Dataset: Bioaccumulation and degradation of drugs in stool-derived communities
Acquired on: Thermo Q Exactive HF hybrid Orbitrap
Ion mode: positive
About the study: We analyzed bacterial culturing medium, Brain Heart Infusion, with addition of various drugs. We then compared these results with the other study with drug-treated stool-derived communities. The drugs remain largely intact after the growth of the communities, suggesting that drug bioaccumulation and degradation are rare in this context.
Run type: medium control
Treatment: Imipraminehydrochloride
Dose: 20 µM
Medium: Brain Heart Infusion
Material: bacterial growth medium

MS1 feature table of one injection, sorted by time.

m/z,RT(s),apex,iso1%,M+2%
176.092,47,2.4e6,-,-
257.150,47,1.5e6,-,-
359.265,47,8.8e5,-,-
223.988,47,8.3e5,-,-
140.996,47,5.2e5,-,-
171.113,47,3.6e5,-,-
328.916,47,1.5e6,-,-
130.159,47,8.7e5,-,-
425.973,47,7.9e5,-,-
184.097,47,7.6e5,-,-
110.020,47,4.7e6,-,-
130.086,47,2.0e6,-,-
79.035,47,1.5e6,-,-
168.113,47,1.1e6,-,-
210.112,47,1.0e6,-,-
224.012,47,7.6e5,-,-
89.507,47,7.2e5,-,-
335.033,47,6.5e5,-,-
473.117,47,5.4e5,-,-
196.175,47,4.0e5,-,-
185.097,48,3.8e6,10,-
193.090,48,1.6e6,-,-
197.092,48,1.6e6,-,-
336.190,48,1.5e6,-,-
280.043,48,8.9e5,-,-
327.155,48,8.4e5,-,-
279.133,48,5.9e5,-,-
211.144,48,5.2e5,-,-
70.550,48,3.8e6,-,-
208.112,48,3.5e6,-,-
70.552,48,2.3e6,-,-
110.065,48,2.0e6,-,-
437.117,48,1.7e6,26,-
282.527,48,1.7e6,-,-
321.070,48,1.7e6,-,-
279.885,48,1.5e6,-,-
423.103,48,1.5e6,-,-
236.143,48,1.2e6,-,-
234.134,48,7.4e5,-,-
238.108,48,7.0e5,-,-
305.900,48,5.7e5,-,-
236.053,48,5.0e5,-,-
303.156,48,5.0e5,-,-
178.086,48,4.9e5,-,-
232.119,48,4.6e5,-,-
268.129,48,4.6e5,-,-
237.135,48,3.3e5,-,-
118.065,49,2.0e6,-,-
180.990,49,1.8e6,-,-
299.033,49,1.7e6,-,-
129.066,49,8.2e5,-,-
493.266,49,8.2e5,-,-
70.066,49,8.1e5,-,-
214.127,49,7.8e5,-,-
194.104,49,6.9e5,-,-
142.962,49,5.1e5,-,-
99.014,49,4.4e5,-,-
252.134,49,4.1e5,-,-
307.979,49,4.1e5,-,-
98.512,49,3.3e6,-,-
116.144,49,1.6e6,-,-
245.150,49,1.5e6,-,-
271.165,49,1.5e6,-,-
294.054,49,6.5e5,-,-
246.134,49,6.2e5,-,-
464.128,49,4.4e5,-,-
75.100,49,4.2e5,-,-
344.218,49,2.6e6,19,-
113.035,49,1.0e6,-,-
95.061,49,7.3e5,-,-
255.171,49,7.0e5,-,-
267.133,49,5.0e5,-,-
192.077,49,5.0e5,-,-
366.201,49,4.5e5,-,-
112.018,49,4.2e5,-,-
60.045,50,3.0e6,-,-
200.126,50,1.4e6,-,-
192.069,50,1.2e6,-,-
340.059,50,1.1e6,-,-
480.155,50,1.0e6,-,-
111.020,50,8.9e5,-,-
328.177,50,7.6e5,-,-
187.108,50,6.0e5,-,-
236.095,50,5.3e5,-,-
153.102,50,5.1e5,-,-
326.044,50,1.0e6,-,-
152.071,50,9.8e5,-,-
285.145,50,3.9e5,-,-
115.087,51,1.8e6,-,-
150.058,51,5.7e5,-,-
252.084,51,3.5e5,-,-
197.111,51,2.3e6,-,-
172.097,51,1.4e6,-,-
285.017,51,1.4e6,-,-
398.022,51,1.2e6,-,-
466.141,51,1.2e6,21,-
509.181,51,1.1e6,-,-
283.109,51,7.5e5,-,-
254.150,51,7.3e5,-,-
579.143,51,4.5e5,-,-
239.103,51,4.3e5,-,-
280.038,52,5.7e5,-,-
139.087,52,3.9e5,-,-
228.146,52,3.5e5,-,-
136.062,52,4.3e6,7,-
477.244,52,9.0e5,39,-
141.102,52,8.9e5,-,-
284.101,52,5.6e5,-,-
337.140,52,5.1e5,-,-
305.113,52,5.1e5,-,-
171.077,52,4.0e5,-,-
99.056,52,3.0e6,-,-
295.181,52,2.4e6,-,-
252.150,52,1.7e6,18,-
268.166,52,1.5e6,-,-
245.096,52,1.3e6,-,-
74.523,52,1.0e6,-,-
455.262,52,1.0e6,26,-
105.070,52,9.0e5,-,-
266.090,52,8.3e5,-,-
113.108,52,6.8e5,-,-
74.525,52,6.4e5,-,-
481.138,52,5.8e5,-,-
525.224,52,4.3e5,-,-
288.192,52,4.0e5,-,-
323.080,53,1.7e6,15,-
209.129,53,7.0e5,-,-
323.127,53,4.1e5,-,-
594.143,53,3.5e5,-,-
324.093,53,3.2e5,-,-
470.261,53,1.7e6,25,-
257.165,53,1.5e6,19,-
524.181,53,1.2e6,27,-
328.059,53,1.1e6,-,-
233.103,53,9.4e5,-,-
379.106,53,8.9e5,-,-
177.139,53,8.6e5,-,-
369.086,53,4.7e5,-,-
141.066,53,3.7e5,-,-
467.287,53,3.4e5,-,-
114.055,54,3.5e6,7,-
243.149,54,3.1e6,-,-
183.095,54,2.8e6,-,-
244.138,54,1.3e6,-,-
274.119,54,6.7e5,-,-
539.240,54,6.7e5,-,-
127.050,54,6.0e5,-,-
469.278,54,5.4e5,-,-
491.259,54,5.2e5,-,-
131.082,54,2.0e6,-,-
170.081,54,1.8e6,11,-
84.045,54,5.5e5,-,-
183.077,54,3.8e5,-,-
148.097,54,3.3e5,-,-
205.090,54,3.7e5,-,-
338.080,55,2.6e6,17,-
538.196,55,5.9e5,-,-
539.180,55,5.5e5,-,-
228.196,55,4.4e5,-,-
179.045,55,3.7e5,-,-
209.165,55,1.5e6,23,-
267.186,55,7.9e5,-,-
223.181,55,5.3e5,-,-
193.088,55,4.8e5,-,-
266.052,55,4.3e5,-,-
144.138,55,3.8e5,-,-
261.127,56,3.7e6,11,28
282.120,56,2.2e6,14,-
238.134,56,1.8e6,-,-
210.114,56,1.2e6,-,-
249.135,56,1.1e6,-,-
201.991,56,1.0e6,-,-
238.119,56,1.0e6,-,-
245.092,56,8.4e5,-,-
215.070,56,7.2e5,-,-
199.087,56,6.9e5,-,-
84.045,56,6.3e5,-,-
168.066,56,6.2e5,-,-
342.075,56,6.0e5,-,-
144.081,56,5.6e5,-,-
154.159,56,5.1e5,-,-
216.077,56,4.0e5,-,-
249.145,56,3.7e5,-,-
160.965,56,3.7e5,-,-
385.245,56,3.6e5,-,-
90.055,56,2.6e6,-,-
79.023,56,1.5e6,-,-
516.164,56,5.8e5,-,-
487.259,56,4.3e5,-,-
226.107,56,3.6e5,-,-
203.103,56,3.4e5,-,-
196.108,56,3.2e5,-,-
204.087,56,3.7e6,-,-
200.139,56,5.5e5,-,-
337.096,56,3.3e5,-,-
192.088,57,7.7e5,-,-
501.164,57,4.0e5,-,-
116.071,57,3.3e6,-,-
158.118,57,1.0e6,-,-
202.107,57,1.0e6,-,-
